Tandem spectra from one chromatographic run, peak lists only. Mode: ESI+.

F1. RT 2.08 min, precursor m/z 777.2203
**Major** 166.0500, 194.0450, 196.0605, 212.0556, 224.0557, 242.0660
**Minor** 110.0601, 122.0600, 123.0441, 137.0472, 138.0551, 153.0546, 181.0370

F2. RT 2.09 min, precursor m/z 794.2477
**Major** 196.0605, 224.0556, 242.0660
**Minor** 137.0473, 153.0545, 166.0500, 181.0371, 194.0450, 212.0555

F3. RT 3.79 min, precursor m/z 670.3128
**Major** 293.0805, 307.0956, 325.1067, 351.0862, 462.1909
**Minor** 121.0646, 138.0910, 201.0543, 233.0591, 265.0857, 292.0723, 297.1111, 323.0913

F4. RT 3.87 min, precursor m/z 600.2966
**Major** 282.1521, 384.1714, 453.2419
**Minor** 95.0857, 168.0843, 231.0430, 242.1214, 270.1038, 275.2014, 344.1404, 350.2148, 368.2270, 385.1786, 525.2610

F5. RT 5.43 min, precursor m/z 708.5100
**Major** 383.1407, 439.2039, 495.2659, 551.3285, 607.3914, 663.4539
**Minor** 327.0780, 579.5261

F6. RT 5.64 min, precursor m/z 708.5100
**Major** 383.1403, 439.2024, 495.2652, 551.3278, 607.3900, 663.4528
**Minor** 91.9303, 210.1991, 324.9769, 327.0771, 454.9748, 504.5895, 519.3402, 579.5227

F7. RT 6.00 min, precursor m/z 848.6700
**Major** 848.6619
**Minor** 92.1179, 95.0858, 102.8773, 146.9817, 178.8683, 301.0288, 325.3477, 400.3505, 780.5563

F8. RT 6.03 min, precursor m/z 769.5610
**Major** 195.0028, 242.1534, 288.1577, 306.1695, 334.1641, 352.1757, 408.2369
**Minor** 243.1373, 260.1633, 261.1476, 270.1481, 316.1524, 334.1275, 430.7663

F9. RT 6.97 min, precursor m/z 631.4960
**Major** 418.2517, 474.3140, 530.3763, 586.4388
**Minor** 105.9226, 169.0662, 306.1270, 362.1877, 473.4033, 474.2504, 611.1772, 631.4929

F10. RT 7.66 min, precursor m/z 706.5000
**Major** 383.1406, 439.2030, 495.2657, 551.3282, 607.3915, 663.4534
**Minor** 327.0779, 577.5196

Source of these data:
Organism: Zea mays, Bacillus subtilis
MS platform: Q-Exactive
Study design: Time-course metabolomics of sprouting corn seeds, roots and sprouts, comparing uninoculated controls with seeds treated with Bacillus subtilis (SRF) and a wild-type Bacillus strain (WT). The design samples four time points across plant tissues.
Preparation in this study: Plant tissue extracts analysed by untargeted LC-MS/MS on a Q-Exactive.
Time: time point T2
Material: root
Title: Corn Time Laps II
Accession: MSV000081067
